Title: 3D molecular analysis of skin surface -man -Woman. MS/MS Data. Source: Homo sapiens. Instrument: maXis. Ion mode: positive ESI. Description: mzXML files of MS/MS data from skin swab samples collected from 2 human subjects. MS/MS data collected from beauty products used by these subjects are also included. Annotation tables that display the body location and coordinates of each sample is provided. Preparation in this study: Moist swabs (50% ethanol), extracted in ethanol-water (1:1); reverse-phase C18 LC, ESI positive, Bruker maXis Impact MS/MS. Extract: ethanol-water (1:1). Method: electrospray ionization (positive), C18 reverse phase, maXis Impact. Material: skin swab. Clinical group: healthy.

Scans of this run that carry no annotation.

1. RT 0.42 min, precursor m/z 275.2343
Major: 82.897 92.963 116.010 129.103 130.052 131.964 157.129 173.133 204.141 241.088 255.067 255.118 256.123 258.143

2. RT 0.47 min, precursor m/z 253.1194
Major: 115.024 118.090 126.874 136.083 160.056 166.085 189.062 192.125 207.106 223.122 236.053 239.147 247.092 253.119

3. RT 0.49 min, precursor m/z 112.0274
Major: 94.015 102.031 104.527 112.025

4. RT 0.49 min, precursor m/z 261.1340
Major: 197.126 243.133 261.130 | Moderate: 97.926 132.104 144.088 151.008 159.114 180.132 199.094 214.984 223.050 243.166 259.100

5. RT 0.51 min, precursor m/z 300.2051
Major: 116.075 125.059 133.087 147.148 169.047 177.107 195.094 195.113 221.084 237.116 257.245 275.252 283.180 298.144

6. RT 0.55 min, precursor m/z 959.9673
Major: 243.048 316.089 374.961 452.972 576.765 592.955 692.840 726.899 753.056 755.056 779.142 779.948 824.638 949.936

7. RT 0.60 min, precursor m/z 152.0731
Major: 95.029 100.897 104.009 105.876 110.064 111.024 112.028 121.091 130.998 134.061 150.061

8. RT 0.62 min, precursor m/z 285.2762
Major: 151.979 170.107 183.114 221.058 225.109 226.062 227.084 228.965 242.249 265.242 267.118 269.211 285.279 | Moderate: 199.952

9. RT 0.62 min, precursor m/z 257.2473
Major: 109.101 123.119 129.103 133.083 140.992 154.064 157.124 177.010 180.896 199.094 204.056 226.116 239.148 255.261

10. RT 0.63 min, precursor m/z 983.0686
Major: 133.098 174.051 188.070 189.070 286.081 458.738 640.122 735.347 876.597 886.500 894.916 922.005 923.043 923.340

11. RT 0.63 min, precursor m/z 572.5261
Major: 133.093 168.042 201.031 315.071 331.287 371.110 478.085 483.999 510.063 515.095 526.504 526.992 538.831 545.978

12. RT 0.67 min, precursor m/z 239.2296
Major: 119.050 124.052 124.121 130.994 131.945 133.084 153.077 171.029 177.991 180.907 196.982 221.102 226.200 237.123

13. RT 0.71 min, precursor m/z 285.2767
Major: 117.070 156.071 161.033 177.115 223.012 239.023 267.169 283.160 285.275 | Moderate: 229.059 265.248 268.098 269.074 269.158

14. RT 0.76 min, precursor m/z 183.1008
Major: 96.054 112.989 124.057 134.045 138.115 139.042 165.047 181.019 181.070 183.104 | Moderate: 105.075 125.921 135.103 181.118

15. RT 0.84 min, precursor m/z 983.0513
Major: 242.149 254.066 299.923 512.817 543.804 543.971 677.965 753.476 789.993 859.488 880.076 922.021 924.022 981.413

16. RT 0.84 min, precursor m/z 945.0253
Major: 188.064 203.048 404.048 511.866 729.336 735.422 799.116 818.068 825.913 839.431 868.033 870.802 927.547 932.900

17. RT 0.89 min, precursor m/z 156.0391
Major: 102.015 109.065 112.027 114.064 139.075 146.998 | Moderate: 125.970 139.107

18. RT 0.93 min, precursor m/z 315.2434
Major: 144.045 144.062 152.959 177.015 185.082 221.037 225.061 227.002 264.041 285.280 296.097

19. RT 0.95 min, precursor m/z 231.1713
Major: 103.071 116.072 118.085 132.098 133.105 166.108 169.042 183.113 184.109 185.118 229.013 229.086 229.120 229.155

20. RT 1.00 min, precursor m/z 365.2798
Major: 137.932 142.124 151.023 160.130 161.134 167.073 188.070 198.937 209.145 232.156 233.158 251.097 303.016 347.180

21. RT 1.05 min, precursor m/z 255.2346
Major: 103.919 117.037 131.008 140.042 153.129 161.025 215.200 216.932 237.094 237.223 239.153 239.201 253.163 | Moderate: 238.073

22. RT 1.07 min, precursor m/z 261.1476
Major: 130.048 130.084 131.977 132.103 133.114 137.907 167.807 175.029 216.126 223.053 226.077 244.120 245.075 259.081

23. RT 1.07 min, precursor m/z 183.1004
Major: 181.168 183.098 | Moderate: 101.860 101.967 123.047 125.986 136.078 140.964 142.963 159.973 160.909 164.059 181.033 181.074

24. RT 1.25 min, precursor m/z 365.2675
Major: 365.264 | Moderate: 160.133 232.152 331.233 | Minor: 131.069 180.907 207.066 226.036 233.155 277.117 289.277 304.261 347.250 357.196

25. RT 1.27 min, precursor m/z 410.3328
Major: 80.086 106.087 160.130 181.073 229.016 249.114 251.125 255.121 276.207 315.153 347.999 354.261 369.861 408.182

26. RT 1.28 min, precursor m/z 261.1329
Major: 261.130 | Moderate: 130.048 131.950 154.925 164.920 167.104 195.956 203.051 223.045 244.116 259.049 259.113 259.145 259.270

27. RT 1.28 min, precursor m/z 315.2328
Major: 315.229 | Moderate: 173.828 176.983 193.064 209.044 221.025 255.026 303.959 313.097 | Minor: 178.847 223.872 265.968

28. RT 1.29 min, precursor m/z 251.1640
Major: 112.028 123.042 137.132 149.015 213.164 214.182 233.216 | Moderate: 177.967 210.173 232.936 246.802 248.982 | Minor: 194.147

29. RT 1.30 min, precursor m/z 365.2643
Major: 160.134 365.266 | Moderate: 120.084 129.957 131.070 232.156 233.162 270.970 273.081 305.996 308.193 | Minor: 161.073 185.026 303.047

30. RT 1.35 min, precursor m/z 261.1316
Major: 261.131 | Moderate: 100.991 111.974 132.100 142.058 153.095 167.079 181.041 198.114 223.054 243.232 244.117 259.046 259.129

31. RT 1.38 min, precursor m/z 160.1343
Major: 128.950 141.984 155.058 157.996 | Moderate: 100.065

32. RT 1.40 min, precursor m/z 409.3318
Major: 124.112 142.129 160.130 199.229 218.182 276.221 315.033 327.081 337.189 364.321 366.032 407.174 | Moderate: 319.001

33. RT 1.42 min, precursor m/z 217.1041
Major: 141.056 170.068 217.107 | Moderate: 107.086 109.997 137.095 141.096 162.907 165.093 175.942 177.015 198.979 213.083 215.060

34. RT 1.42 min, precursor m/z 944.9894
Major: 291.077 382.046 424.067 579.656 598.911 600.876 611.912 619.848 756.884 855.829 876.922 885.784 927.075 944.985

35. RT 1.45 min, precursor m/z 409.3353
Major: 158.903 160.135 198.225 218.173 235.119 276.217 276.247 321.005 321.705 348.988 384.197 388.237 407.114 407.323

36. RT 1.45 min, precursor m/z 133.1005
Major: 112.026 112.987 113.965

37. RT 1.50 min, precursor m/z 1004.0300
Major: 644.839 687.956 812.778 944.010 944.981 947.405 | Moderate: 475.122 513.777 881.536 914.851 934.348 945.985 949.176 974.816

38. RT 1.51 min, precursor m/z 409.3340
Major: 139.827 149.061 160.130 173.123 270.941 277.104 277.207 301.888 313.213 316.089 343.227 369.237 376.118 391.195

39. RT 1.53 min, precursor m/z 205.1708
Major: 129.115 130.997 138.126 144.995 145.936 152.047 157.991 158.136 161.032 167.140 169.086 181.054 203.025 205.172

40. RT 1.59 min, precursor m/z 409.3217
Major: 124.119 142.126 160.132 218.179 409.317 | Moderate: 141.106 194.996 209.024 225.079 247.061 247.133 333.242 406.371 406.692

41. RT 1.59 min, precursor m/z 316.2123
Major: 131.005 150.035 195.116 221.040 227.006 229.022 253.081 299.083 313.047

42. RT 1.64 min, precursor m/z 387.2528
Major: 126.964 129.106 142.122 160.198 165.035 198.049 208.265 214.075 269.120 275.229 279.072 342.921 351.158 383.666

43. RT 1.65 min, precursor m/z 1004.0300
Major: 944.006 | Moderate: 467.174 475.122 495.786 513.881 530.860 643.036 644.915 714.292 739.953 741.697 823.753 942.939 944.998

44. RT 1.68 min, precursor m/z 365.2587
Major: 232.154 365.264 | Moderate: 160.134 161.139 | Minor: 136.962 142.121 228.045 235.076 245.999 294.940 306.006 320.963 330.017 363.175

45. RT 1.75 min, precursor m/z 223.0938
Major: 112.022 171.050 177.084 183.025 205.081 207.035 223.093 | Moderate: 137.965 204.776 221.099 221.191 221.238 | Minor: 125.986 169.128

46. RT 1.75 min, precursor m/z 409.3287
Major: 218.173 409.323 | Moderate: 174.154 179.977 183.087 201.169 217.169 228.225 274.203 276.217 278.232 293.892 294.961 321.005

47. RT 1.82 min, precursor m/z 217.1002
Major: 144.080 183.098 217.101 | Moderate: 93.000 97.066 115.059 130.072 145.084 149.134 156.106 162.052 169.132 177.013 199.101

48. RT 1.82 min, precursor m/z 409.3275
Major: 409.325 | Moderate: 98.957 160.138 161.131 208.058 215.051 218.172 225.106 276.222 276.247 355.209 365.184 375.246 394.164

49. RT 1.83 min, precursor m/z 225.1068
Major: 138.019 189.130 223.096 223.140 225.107 | Moderate: 97.968 116.960 145.991 146.032 150.020 165.124 182.124 205.178 207.138

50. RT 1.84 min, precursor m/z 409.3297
Major: 409.328 | Moderate: 200.169 213.086 218.120 218.172 219.825 225.103 271.147 276.210 321.126 351.151 375.883 384.953 407.230

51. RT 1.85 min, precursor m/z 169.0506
Major: 109.063 110.973 111.005 112.032 126.031 129.092 138.061 149.966 151.097 153.018 158.059 166.873 167.104 169.051

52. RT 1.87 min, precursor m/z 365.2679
Major: 232.151 365.264 | Moderate: 98.094 114.130 142.984 143.125 153.060 227.066 233.079 263.029 321.826 324.168 324.226 363.197

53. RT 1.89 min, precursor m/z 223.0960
Major: 223.094 | Moderate: 120.973 131.001 164.968 179.059 182.972 194.008 203.017 221.035 | Minor: 91.058 97.969 177.003 205.080 221.120

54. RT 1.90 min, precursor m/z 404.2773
Major: 176.108 197.223 211.045 221.040 228.135 235.049 271.167 316.997 343.118 344.116 359.109 364.906 389.378 404.279

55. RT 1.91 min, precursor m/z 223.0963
Major: 159.971 182.974 193.006 223.095 | Moderate: 111.074 114.081 131.005 140.966 160.132 169.093 187.097 197.092 205.157 221.079

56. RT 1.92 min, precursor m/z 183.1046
Major: 97.967 111.889 112.026 123.081 125.061 129.112 139.106 139.965 141.958 143.930 153.960 165.045 165.092 170.057

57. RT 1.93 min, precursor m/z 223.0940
Major: 223.095 | Moderate: 111.990 140.176 147.126 155.028 163.112 171.040 171.118 175.029 177.047 182.975 186.088 203.144 221.066

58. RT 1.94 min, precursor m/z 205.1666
Major: 120.117 123.114 124.112 129.114 141.141 142.122 151.076 167.141 170.091 179.153 185.185 187.095 203.056 205.170

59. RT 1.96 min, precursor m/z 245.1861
Major: 103.002 132.101 142.065 152.035 160.962 187.064 189.021 199.176 207.135 209.050 210.901 229.095 243.121 245.186

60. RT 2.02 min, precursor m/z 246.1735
Major: 156.972 164.978 216.062 246.171 | Moderate: 107.098 185.096 187.095 188.111 198.012 199.179 200.047 209.110 232.029 244.117

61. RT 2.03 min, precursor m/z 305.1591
Major: 305.158 | Moderate: 137.058 | Minor: 94.044 98.975 104.049 122.034 133.838 184.025 187.102 195.909 196.994 239.066 259.062 261.251

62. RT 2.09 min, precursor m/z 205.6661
Major: 91.088 111.116 112.111 120.113 129.117 129.146 138.124 158.134 167.142 170.900 188.067 | Moderate: 123.084 149.100 153.856

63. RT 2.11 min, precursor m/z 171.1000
Major: 97.068 98.062 125.061 141.021 141.059 169.048 | Moderate: 107.081 109.103 126.084 129.099 130.005 136.871

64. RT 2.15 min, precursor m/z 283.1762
Major: 133.086 177.113 223.090 243.232 267.151 283.176 | Moderate: 140.049 153.164 206.017 217.090 226.063 242.020 265.180 281.138

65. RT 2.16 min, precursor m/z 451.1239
Major: 76.093 93.069 141.111 142.942 207.098 267.158 275.091 284.159 296.155 297.060 321.127 433.119 449.216 451.124

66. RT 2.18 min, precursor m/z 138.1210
Major: 87.998 91.947 94.041 110.093 110.116 121.040 121.061 121.973 122.035

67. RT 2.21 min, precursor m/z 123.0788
Major: 97.017 105.067 121.089

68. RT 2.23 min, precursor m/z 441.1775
Major: 107.020 129.103 153.055 191.032 231.142 254.143 293.101 301.093 331.777 332.049 395.183 423.047 438.857 441.175

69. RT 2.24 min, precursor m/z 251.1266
Major: 121.063 218.082 251.125 | Moderate: 113.960 115.957 129.115 168.184 182.047 185.066 192.032 205.115 212.978 217.140 249.095

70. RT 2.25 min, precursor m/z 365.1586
Major: 167.069 211.075 215.136 226.063 274.085 305.022 354.156 365.153 | Moderate: 229.981 252.202 263.017 278.209 321.116 363.209

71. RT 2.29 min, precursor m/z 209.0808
Major: 109.065 113.075 122.962 123.077 124.048 166.955 175.108 189.960 194.064 195.119 209.080 | Moderate: 148.125 197.005

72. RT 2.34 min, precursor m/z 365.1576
Major: 365.156 | Moderate: 113.069 140.070 145.033 160.032 165.053 167.077 189.095 213.063 261.158 287.986 299.218 348.189 363.182

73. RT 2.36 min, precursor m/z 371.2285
Major: 110.072 133.088 226.931 230.162 231.139 242.208 243.129 270.113 279.092 309.182 324.115 345.055 352.219 371.233

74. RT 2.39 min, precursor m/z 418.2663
Major: 133.084 171.149 175.103 205.044 221.138 243.126 244.108 345.258 381.203 401.165 401.236 403.257 416.232 418.268

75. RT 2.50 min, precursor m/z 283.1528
Major: 283.151 | Moderate: 195.072 206.131 218.109 222.047 223.122 227.069 235.003 250.114 251.084 259.081 265.138 266.153 281.135

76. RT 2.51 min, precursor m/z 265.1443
Major: 144.997 147.081 159.082 167.035 173.102 181.100 189.065 189.125 214.046 218.050 249.113 249.155 263.097 263.128

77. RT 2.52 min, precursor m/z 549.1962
Major: 131.001 141.996 283.150 311.145 393.162 415.265 429.065 485.726 502.687 526.515 535.170 542.784 547.328 549.195

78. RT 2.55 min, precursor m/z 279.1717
Major: 131.089 158.968 166.088 168.088 173.149 185.134 187.143 194.011 215.971 225.142 230.102 236.054 249.199 252.082

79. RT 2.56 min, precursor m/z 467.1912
Major: 467.190 | Moderate: 182.081 198.088 214.946 286.138 351.129 356.707 359.151 370.229 387.704 406.760 423.158 459.229 465.255

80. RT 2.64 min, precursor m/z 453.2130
Major: 451.211 453.216 | Moderate: 95.986 129.106 142.079 157.097 206.989 231.114 288.087 310.188 355.194 359.702 386.240 450.253

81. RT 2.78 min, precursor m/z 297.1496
Major: 133.963 195.083 197.022 211.092 228.072 229.119 236.085 239.094 240.261 254.096 256.130 257.263 264.038 295.151

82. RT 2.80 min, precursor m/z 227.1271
Major: 123.083 133.041 142.968 151.112 173.037 186.072 209.157 227.125 | Moderate: 90.111 137.095 145.958 147.114 167.117 225.103

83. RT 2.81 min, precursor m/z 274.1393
Major: 143.037 173.071 181.063 189.043 217.070 235.043 237.078 257.070 258.153 272.128 274.138 | Moderate: 204.065 217.117 219.136

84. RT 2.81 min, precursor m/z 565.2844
Major: 177.110 503.305 504.307 563.159 | Moderate: 127.011 127.065 167.071 221.153 324.241 351.081 415.256 425.093 476.116 531.186

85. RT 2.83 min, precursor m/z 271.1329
Major: 271.131 | Moderate: 124.050 144.062 147.044 182.108 183.079 184.082 234.083 240.079 249.116 252.079 252.158 269.142 269.170

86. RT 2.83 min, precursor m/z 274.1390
Major: 98.989 132.096 142.034 145.024 160.077 186.091 234.156 241.146 243.120 255.153 257.131 261.113 272.204 274.137

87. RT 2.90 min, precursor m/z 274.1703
Major: 133.084 151.039 156.101 168.075 171.131 177.110 182.049 199.128 243.144 255.152 256.149 262.056 265.163 271.095

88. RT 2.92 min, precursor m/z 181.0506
Major: 181.050 | Moderate: 110.043 119.044 120.093 126.029 133.027 135.075 136.074 138.066 139.012 141.960 142.032 175.061 | Minor: 123.831

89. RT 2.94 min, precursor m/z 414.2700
Major: 414.269 | Moderate: 123.044 143.120 151.048 179.068 239.122 365.664 377.672 382.195 386.972 395.173 397.238 398.261 399.250

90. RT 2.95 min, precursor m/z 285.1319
Major: 95.055 103.081 107.084 151.038 153.127 159.109 181.052 215.046 221.120 238.144 249.108 265.148 266.222 285.128

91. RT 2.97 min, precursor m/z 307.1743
Major: 133.086 144.077 166.090 177.110 188.102 200.132 210.113 221.139 224.990 254.140 296.181 296.680 298.169 307.174
